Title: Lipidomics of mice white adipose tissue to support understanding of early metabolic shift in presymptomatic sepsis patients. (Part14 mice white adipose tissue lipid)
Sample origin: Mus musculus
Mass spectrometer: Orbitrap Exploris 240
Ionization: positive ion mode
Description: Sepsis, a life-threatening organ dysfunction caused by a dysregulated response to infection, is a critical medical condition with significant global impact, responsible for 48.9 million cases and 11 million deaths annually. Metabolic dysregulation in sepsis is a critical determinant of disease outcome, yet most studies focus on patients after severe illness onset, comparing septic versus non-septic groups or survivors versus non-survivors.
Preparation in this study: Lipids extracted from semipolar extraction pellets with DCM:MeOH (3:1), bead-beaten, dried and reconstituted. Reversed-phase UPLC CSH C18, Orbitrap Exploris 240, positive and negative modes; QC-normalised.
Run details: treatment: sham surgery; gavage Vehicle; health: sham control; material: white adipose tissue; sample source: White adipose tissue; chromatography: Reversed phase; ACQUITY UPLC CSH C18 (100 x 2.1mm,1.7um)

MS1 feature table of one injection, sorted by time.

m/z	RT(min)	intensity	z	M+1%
1012.268	10.17	3.3e6	1	101
683.545	10.17	2.4e6	-	-
620.525	10.17	1.9e6	1	48
538.519	10.17	1.3e6	-	-
740.520	10.18	1.9e6	1	47
812.616	10.19	4.3e6	1	54
592.494	10.19	4.2e6	1	43
1436.070	10.19	8.6e5	1	84
597.449	10.20	1.9e6	-	-
501.428	10.20	8.0e5	1	50
629.454	10.21	2.9e6	1	40
613.424	10.21	1.3e6	1	40
662.536	10.21	7.2e5	-	-
613.480	10.23	5.1e6	1	41
636.555	10.23	1.4e6	1	41
658.541	10.23	1.3e6	-	-
1049.201	10.25	9.6e5	1	44
1044.203	10.26	5.9e6	1	97
743.579	10.26	9.9e5	-	-
635.466	10.26	7.3e5	1	47
650.571	10.26	7.3e5	-	-
648.556	10.27	1.1e6	1	46
1100.266	10.28	1.6e6	1	100
610.504	10.28	7.3e5	1	37
632.525	10.30	3.4e6	1	45
634.541	10.30	2.8e6	1	40
662.572	10.30	1.3e6	1	50
1072.234	10.30	7.8e5	1	101
744.588	10.30	7.5e5	-	-
611.464	10.31	2.0e6	1	43
627.438	10.31	8.5e5	-	-
528.499	10.32	7.3e5	1	38
682.541	10.35	5.3e6	1	41
606.508	10.35	4.6e6	1	36
403.284	10.35	2.9e6	1	32
696.556	10.35	2.0e6	1	45
646.541	10.35	1.2e6	1	46
467.446	10.35	9.3e5	1	31
625.423	10.36	5.1e6	1	40
427.284	10.36	1.3e6	1	39
699.553	10.36	7.5e5	-	-
564.535	10.37	8.7e5	1	40
694.598	10.38	8.8e5	1	52
802.285	10.38	7.7e5	1	79
573.449	10.40	4.2e6	1	47
491.446	10.40	2.6e6	1	40
313.274	10.40	1.7e6	1	21
562.520	10.40	1.6e6	1	40
876.267	10.40	1.6e6	1	77
638.535	10.40	1.3e6	-	-
624.556	10.40	1.3e6	1	44
855.150	10.40	1.0e6	1	69
1104.172	10.40	9.6e5	1	109
657.521	10.40	7.8e5	-	-
643.490	10.40	7.7e5	1	66
890.282	10.40	7.2e5	1	88
818.194	10.41	3.6e6	1	74
589.423	10.41	1.9e6	1	33
610.537	10.41	1.2e6	1	38
684.552	10.41	9.0e5	-	-
680.582	10.41	8.7e5	-	-
1161.233	10.41	7.5e5	-	-
862.251	10.42	4.3e6	1	69
596.525	10.42	2.1e6	1	40
744.261	10.42	9.4e5	1	60
636.447	10.43	1.1e6	1	35
203.086	10.44	2.2e6	-	-
597.488	10.44	1.4e6	1	50
720.582	10.44	1.2e6	-	-
212.237	10.44	8.4e5	-	-
385.274	10.45	4.4e6	1	29
817.193	10.45	4.0e6	-	-
1021.216	10.45	2.9e6	-	-
790.535	10.45	2.3e6	1	53
619.470	10.45	2.1e6	1	54
965.252	10.45	1.6e6	-	-
1060.349	10.45	1.5e6	-	-
1041.334	10.47	5.6e6	-	-
1019.217	10.47	3.0e6	-	-
635.443	10.47	2.6e6	-	-
999.426	10.47	2.5e6	1	94
999.465	10.47	8.0e5	-	-
1043.337	10.48	3.0e6	1	59
1023.215	10.48	1.3e6	1	54
1007.240	10.48	1.1e6	-	-
285.010	10.48	9.0e5	-	-
806.502	10.48	7.4e5	-	-
706.496	10.49	4.0e6	-	-
776.607	10.49	2.9e6	1	28
710.518	10.49	2.6e6	-	-
999.180	10.49	2.5e6	1	93
299.062	10.49	1.9e6	1	24
662.535	10.49	1.9e6	-	-
964.252	10.49	1.8e6	-	-
700.552	10.49	1.6e6	-	-
268.978	10.49	1.6e6	-	-
1025.300	10.49	1.4e6	-	-
1012.305	10.49	9.3e5	1	84
860.238	10.49	7.6e5	-	-
602.515	10.49	7.2e5	-	-
1040.332	10.50	5.6e6	-	-
355.070	10.50	2.0e6	1	30
359.029	10.50	1.7e6	1	37
999.114	10.50	9.7e5	1	90
308.026	10.50	8.3e5	-	-
966.251	10.50	8.3e5	1	63
1042.336	10.51	4.9e6	-	-
723.532	10.51	4.8e6	1	27
1020.219	10.51	3.3e6	-	-
1022.217	10.51	1.8e6	-	-
1001.424	10.51	1.3e6	1	52
1006.235	10.51	9.6e5	-	-
1005.231	10.51	9.3e5	-	-
1045.328	10.51	8.9e5	-	-
429.089	10.51	8.0e5	-	-
694.496	10.51	7.6e5	-	-
766.537	10.51	7.3e5	-	-
739.552	10.52	3.9e6	1	20
1039.315	10.52	2.3e6	-	-
707.498	10.52	1.6e6	-	-
749.589	10.52	1.2e6	-	-
1342.927	10.53	1.9e6	1	108
1398.989	10.54	3.0e6	1	106
702.414	10.54	1.2e6	1	37
750.558	10.55	4.1e6	1	60
797.625	10.55	2.1e6	1	24
748.584	10.55	2.1e6	-	-
439.414	10.55	1.9e6	-	-
963.251	10.55	1.6e6	-	-
736.456	10.55	1.2e6	-	-
736.474	10.55	8.2e5	-	-
493.462	10.56	7.4e5	-	-
794.569	10.57	2.5e6	1	52
701.410	10.57	2.2e6	-	-
796.622	10.59	3.4e6	-	-
537.535	10.62	7.7e5	-	-
680.522	10.66	1.0e6	1	50
678.567	10.66	9.8e5	1	55
340.293	10.66	8.1e5	-	-
489.430	10.67	2.5e6	1	38
615.439	10.68	6.7e6	1	37
984.237	10.68	5.2e6	1	93
637.560	10.68	2.3e6	-	-
562.517	10.68	1.3e6	1	44
339.289	10.69	3.7e6	-	-
666.567	10.69	9.0e5	-	-
623.544	10.70	3.3e6	1	20
577.483	10.70	8.1e5	-	-
659.465	10.71	1.7e6	-	-
365.269	10.71	7.4e5	-	-
613.625	10.71	7.2e5	-	-
788.607	10.73	1.2e6	1	19
624.520	10.73	1.0e6	-	-
682.540	10.74	7.7e5	-	-
656.525	10.78	5.1e6	1	48
684.556	10.78	2.0e6	1	39
677.455	10.78	1.3e6	1	50
680.582	10.78	1.3e6	1	45
661.482	10.79	1.9e6	1	51
655.635	10.79	7.2e5	1	39
582.546	10.84	1.4e6	1	45
662.572	10.85	3.4e6	1	48
676.588	10.85	1.7e6	1	54
608.525	10.85	1.5e6	-	-
641.533	10.86	8.6e5	-	-
479.446	10.88	1.1e6	1	41
834.220	10.89	3.6e6	1	76
617.513	10.89	2.0e6	-	-
836.617	10.89	9.3e5	1	54
798.599	10.89	9.3e5	-	-
337.274	10.89	7.9e5	1	19
813.620	10.91	3.2e6	1	32
599.504	10.95	1.8e6	1	40
801.651	10.95	7.8e5	1	63
616.530	10.98	1.9e6	1	33
754.566	10.99	2.0e6	1	18
510.488	10.99	7.9e5	-	-
776.559	11.01	2.7e6	1	47
465.430	11.01	2.0e6	1	35
640.530	11.01	1.8e6	-	-
647.465	11.02	1.8e6	1	48
618.511	11.02	1.7e6	1	40
403.284	11.02	9.6e5	1	32
658.540	11.03	2.6e6	1	38
670.540	11.03	8.3e5	1	48
467.446	11.10	1.5e6	1	38
670.188	11.10	7.6e5	1	64
489.429	11.11	1.0e6	1	35
535.433	11.11	8.4e5	-	-
559.434	11.12	1.6e6	-	-
554.478	11.12	8.2e5	-	-
568.530	11.13	9.6e5	1	33
652.551	11.13	9.1e5	1	39
645.505	11.13	8.7e5	1	43
624.520	11.14	3.3e6	-	-
640.555	11.14	1.3e6	1	37
629.476	11.14	1.2e6	-	-
575.408	11.14	8.7e5	1	40
674.536	11.14	8.1e5	1	47
1044.204	11.16	2.7e6	1	94
596.561	11.16	1.2e6	-	-
1101.267	11.16	8.4e5	1	101
523.472	11.18	1.7e6	1	39
746.605	11.19	3.8e6	1	45
625.523	11.19	1.5e6	-	-
540.499	11.19	1.3e6	1	33
680.582	11.19	1.1e6	1	44
545.454	11.19	1.1e6	1	41
1048.201	11.19	9.6e5	1	48
1100.266	11.19	8.4e5	-	-
824.617	11.22	9.5e5	-	-
702.542	11.26	1.2e6	-	-
658.541	11.27	3.5e6	1	43
652.442	11.27	3.3e6	1	31
491.446	11.27	7.3e5	-	-
800.615	11.28	8.3e5	1	49
403.284	11.29	2.1e6	1	30
780.634	11.29	8.0e5	-	-
672.557	11.30	1.8e6	1	44
554.515	11.30	1.3e6	1	36
559.470	11.32	1.4e6	1	35
785.591	11.32	8.5e5	-	-
590.515	11.33	2.9e6	1	40
361.274	11.33	2.0e6	1	25
676.526	11.33	1.6e6	1	38
401.269	11.33	1.2e6	1	29
212.237	11.33	8.6e5	1	17
573.488	11.33	7.3e5	1	40
564.535	11.35	9.5e5	-	-
595.470	11.35	8.8e5	1	40
580.494	11.37	2.3e6	1	39
585.449	11.38	1.1e6	1	39
582.546	11.38	8.7e5	-	-
556.494	11.42	1.6e6	-	-
827.664	11.42	9.3e5	1	52
712.289	11.43	1.8e6	1	64
584.525	11.43	8.8e5	1	41
561.450	11.44	1.7e6	1	36
754.575	11.50	1.1e6	1	50
650.536	11.51	1.4e6	-	-
744.553	11.54	1.8e6	1	46
568.567	11.54	1.5e6	1	40
540.535	11.54	1.2e6	1	39
495.477	11.55	2.9e6	1	34
512.504	11.55	1.2e6	1	35
517.460	11.55	1.0e6	1	34
697.537	11.56	8.0e5	1	50
692.583	11.57	1.8e6	1	48
582.510	11.57	1.4e6	1	39
587.465	11.57	9.0e5	-	-
984.237	11.57	7.9e5	1	94
554.551	11.57	7.2e5	1	43
748.645	11.59	1.3e6	-	-
616.530	11.59	1.0e6	1	44
766.612	11.61	7.2e5	-	-
611.466	11.62	1.5e6	1	41
606.510	11.64	3.0e6	1	39
718.600	11.64	2.6e6	1	46
627.439	11.64	9.0e5	1	42
774.253	11.64	7.3e5	-	-
681.508	11.65	5.4e6	1	48
732.614	11.65	5.1e6	1	53
697.481	11.65	3.7e6	1	45
704.583	11.65	3.1e6	1	58
724.525	11.67	1.4e6	1	46
625.481	11.68	3.4e6	1	39
676.588	11.68	2.6e6	1	47
641.454	11.68	1.7e6	1	47
706.597	11.68	9.9e5	1	40
800.616	11.68	8.6e5	-	-
648.557	11.70	2.5e6	-	-
662.572	11.70	1.8e6	1	46
668.525	11.70	1.5e6	1	50
571.509	11.70	8.8e5	1	38
653.455	11.72	1.1e6	1	41
637.482	11.73	2.2e6	1	42
649.560	11.73	1.2e6	-	-
660.557	11.74	1.6e6	1	51
732.554	11.74	8.6e5	1	44
770.569	11.76	1.5e6	1	48
677.455	11.76	7.4e5	-	-
661.481	11.77	9.8e5	1	43
1044.204	11.78	1.9e6	1	101
750.661	11.80	9.9e5	1	52
656.525	11.82	3.3e6	1	45
699.553	11.84	1.0e6	-	-
778.597	11.85	9.7e5	1	49
694.598	11.86	2.6e6	1	47
700.552	11.88	2.9e6	1	43
586.520	11.88	8.0e5	1	36
838.632	11.89	3.8e6	1	59
395.388	11.89	9.0e5	1	25
592.530	11.92	8.8e5	1	44
575.504	11.93	1.6e6	1	39
632.525	11.94	5.2e6	1	43
618.510	11.95	4.9e6	1	43
403.284	11.95	7.3e5	1	31
759.638	11.97	1.9e6	1	50
623.465	11.98	1.4e6	1	41
639.439	11.99	1.0e6	1	47
785.653	12.01	9.4e5	-	-
728.558	12.03	2.7e6	1	45
561.449	12.05	9.2e5	1	36
650.572	12.06	6.5e6	1	45
1013.269	12.06	1.0e6	1	93
1012.268	12.06	9.3e5	-	-
353.305	12.08	5.4e6	1	24
984.237	12.08	4.5e6	1	96
489.430	12.08	4.3e6	1	33
587.465	12.08	1.2e6	-	-
1203.971	12.08	9.3e5	1	84
582.510	12.09	2.3e6	1	38
591.499	12.09	1.2e6	1	43
379.284	12.09	1.2e6	-	-
908.239	12.11	1.3e6	-	-
909.239	12.15	1.0e6	1	88
1045.204	12.19	2.0e6	1	90
495.477	12.19	1.3e6	1	40
924.270	12.20	1.4e6	-	-
925.271	12.20	1.4e6	1	90
850.252	12.20	1.2e6	1	79
776.233	12.20	8.2e5	-	-
1044.204	12.21	1.9e6	-	-
692.583	12.22	5.1e6	1	48
720.614	12.22	2.5e6	1	43
748.645	12.23	3.2e6	1	52
697.538	12.23	2.5e6	1	48
734.631	12.23	8.1e5	1	50
713.511	12.23	7.5e5	1	48
730.598	12.36	5.9e6	1	49
722.629	12.36	2.4e6	-	-
666.566	12.36	1.0e6	-	-
639.539	12.38	1.2e6	-	-
723.632	12.40	1.2e6	-	-
758.630	12.41	5.0e6	1	54
723.496	12.41	4.3e6	1	49
750.661	12.41	4.2e6	1	52
699.553	12.41	3.0e6	1	49
744.616	12.41	2.5e6	1	54
715.527	12.41	1.1e6	1	48
736.647	12.41	1.0e6	1	44
707.522	12.42	6.4e6	1	48
638.536	12.43	2.9e6	-	-
813.675	12.43	7.7e5	1	25
643.491	12.44	1.2e6	1	38
659.464	12.45	7.6e5	1	35
668.262	12.48	9.3e5	1	68
616.530	12.48	8.0e5	1	50
815.668	12.48	7.8e5	1	62
811.669	12.49	4.8e6	1	53
950.360	12.49	1.4e6	-	-
934.337	12.50	7.9e5	-	-
1045.204	12.50	7.6e5	-	-
920.330	12.51	2.7e6	1	84
811.602	12.51	1.2e6	1	41
202.078	12.52	2.0e6	-	-
948.361	12.53	1.7e6	1	94
951.360	12.53	7.8e5	1	45
810.598	12.54	2.7e6	-	-
785.654	12.55	1.0e6	1	50
923.329	12.56	1.0e6	-	-
814.632	12.62	2.8e6	-	-
964.301	12.63	1.1e6	-	-
908.239	12.64	4.9e6	1	91
815.633	12.65	1.3e6	-	-
965.302	12.66	1.0e6	1	91
649.481	12.66	7.7e5	1	44
698.572	12.67	5.9e6	1	52
644.526	12.67	2.1e6	1	48
712.588	12.67	1.8e6	1	45
670.540	12.69	7.5e5	1	40
427.284	12.72	5.1e6	1	27
741.195	12.73	9.5e5	-	-
1040.299	12.74	4.2e6	1	98
796.585	12.74	2.9e6	1	53
988.234	12.74	2.5e6	-	-
1026.282	12.74	7.9e5	1	92
1014.267	12.75	1.5e6	1	57
1012.268	12.75	1.5e6	-	-
818.279	12.78	1.0e6	1	67
615.493	12.79	8.3e5	1	36
610.541	12.80	2.0e6	1	40
600.468	12.83	2.4e6	-	-
660.556	12.83	1.4e6	1	45
690.567	12.83	1.1e6	1	47
635.544	12.84	1.6e6	-	-
365.269	12.84	9.5e5	1	28
622.541	12.85	2.4e6	1	43
599.465	12.86	5.5e6	-	-
615.439	12.86	3.0e6	1	39
639.497	12.86	1.6e6	1	41
606.510	12.88	8.9e5	1	41
838.633	12.89	8.1e5	1	59
575.465	12.93	7.4e5	-	-
1013.269	13.01	1.7e6	1	92
1040.299	13.03	2.0e6	-	-
1012.268	13.04	1.7e6	-	-
909.239	13.07	8.3e5	1	81
618.546	13.08	3.1e6	1	47
703.470	13.08	2.7e6	1	46
